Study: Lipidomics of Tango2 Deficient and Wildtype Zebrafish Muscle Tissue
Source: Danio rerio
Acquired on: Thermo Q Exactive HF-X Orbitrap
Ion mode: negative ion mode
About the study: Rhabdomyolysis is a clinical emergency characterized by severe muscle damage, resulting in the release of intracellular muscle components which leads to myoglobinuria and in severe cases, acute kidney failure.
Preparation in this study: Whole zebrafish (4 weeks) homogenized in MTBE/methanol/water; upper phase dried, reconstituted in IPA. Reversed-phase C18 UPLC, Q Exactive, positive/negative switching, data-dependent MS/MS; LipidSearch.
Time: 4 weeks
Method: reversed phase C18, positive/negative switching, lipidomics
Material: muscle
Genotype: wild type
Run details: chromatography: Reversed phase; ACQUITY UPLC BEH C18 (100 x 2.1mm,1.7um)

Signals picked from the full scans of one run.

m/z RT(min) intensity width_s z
897.6048 12.37 8.6e5 9 -
933.5800 12.37 5.0e5 8 -
871.8160 12.37 4.6e5 25 -
865.5812 12.37 4.0e5 24 -
861.0575 12.37 3.3e5 17 -
900.6170 12.37 2.5e5 9 -
460.1550 12.37 2.4e5 82 -
817.6839 12.39 2.7e6 7 1
877.7064 12.39 2.5e6 13 1
1004.7280 12.39 1.3e6 7 1
854.6323 12.39 9.0e5 7 -
591.5860 12.39 8.2e5 7 -
857.6391 12.39 6.8e5 7 -
640.5907 12.39 6.3e5 5 -
867.6725 12.39 5.9e5 16 -
692.6223 12.39 5.5e5 7 -
627.5614 12.39 4.4e5 5 -
593.5902 12.39 4.3e5 16 -
902.6683 12.41 2.0e6 5 1
632.6007 12.41 2.0e6 13 1
870.7114 12.41 1.6e6 4 -
731.6183 12.41 1.6e6 12 1
805.7683 12.41 1.4e6 15 1
679.6102 12.41 9.2e5 12 -
674.5879 12.41 7.5e5 13 -
650.6116 12.41 6.6e5 7 -
822.6883 12.41 6.2e5 12 -
793.4892 12.41 5.0e5 11 -
594.5880 12.41 4.4e5 7 -
837.0936 12.41 2.8e5 12 -
824.6212 12.43 3.0e6 9 1
639.6161 12.43 2.8e6 7 1
804.5789 12.43 2.5e6 16 -
789.7717 12.43 2.1e6 9 1
684.6167 12.43 2.0e6 7 1
819.7839 12.43 1.5e6 8 1
715.6279 12.43 1.0e6 16 -
831.7842 12.43 8.3e5 19 1
974.7033 12.43 6.7e5 8 -
763.5469 12.43 5.5e5 11 -
861.5828 12.43 4.6e5 11 -
815.6766 12.43 4.4e5 12 -
856.5164 12.43 4.2e5 27 -
743.5455 12.43 3.7e5 15 -
901.5556 12.43 3.5e5 8 -
767.5456 12.43 3.5e5 23 -
266.9866 12.43 3.3e5 32 -
887.8078 12.43 3.2e5 23 -
795.4876 12.43 2.8e5 9 -
835.6494 12.46 3.1e6 8 1
1011.8756 12.46 1.9e6 8 1
897.6932 12.46 1.1e6 7 1
662.6117 12.46 1.1e6 7 -
831.6229 12.46 9.8e5 8 -
1646.3600 12.46 9.6e5 5 1
959.6558 12.46 8.9e5 5 1
1032.6128 12.46 7.1e5 9 -
991.9067 12.46 6.6e5 7 -
1691.3771 12.46 5.7e5 8 1
1001.8467 12.46 5.6e5 7 -
901.8245 12.46 3.9e5 21 -
813.6252 12.46 3.1e5 15 -
736.5896 12.46 2.7e5 11 -
249.9784 12.46 2.2e5 13 -
820.6457 12.48 7.5e5 9 -
854.7139 12.48 5.2e5 9 -
1029.8744 12.48 4.4e5 8 -
735.7234 12.48 4.4e5 13 -
353.2009 12.48 2.7e5 24 -
724.6489 12.50 2.6e6 7 1
786.6047 12.50 2.3e6 8 1
784.6699 12.50 1.3e6 5 -
642.5617 12.50 1.2e6 7 1
731.4504 12.50 7.7e5 8 -
950.6887 12.50 7.0e5 9 -
889.8244 12.50 5.5e5 45 -
868.6896 12.50 4.5e5 11 -
812.5475 12.50 3.5e5 16 -
741.6402 12.50 3.4e5 7 -
760.5885 12.50 3.1e5 12 -
827.6385 12.50 2.2e5 7 -
714.6252 12.52 1.9e6 13 -
874.7026 12.52 1.3e6 15 1
958.7051 12.52 1.0e6 9 -
1066.7523 12.52 9.6e5 8 1
680.6211 12.52 7.6e5 9 -
866.6705 12.52 6.3e5 17 -
936.6819 12.52 6.2e5 5 -
219.8455 12.52 5.0e5 27 -
255.8224 12.52 4.5e5 15 -
1187.7525 12.52 3.1e5 11 -
531.7993 12.52 2.9e5 19 -
315.0072 12.52 2.2e5 9 -
904.6585 12.54 2.4e6 7 1
636.5961 12.54 2.3e6 7 -
891.7233 12.54 2.3e6 5 1
931.6803 12.54 1.6e6 7 -
829.6998 12.54 1.4e6 7 -
982.6744 12.54 1.1e6 5 1
865.6768 12.54 6.5e5 5 -
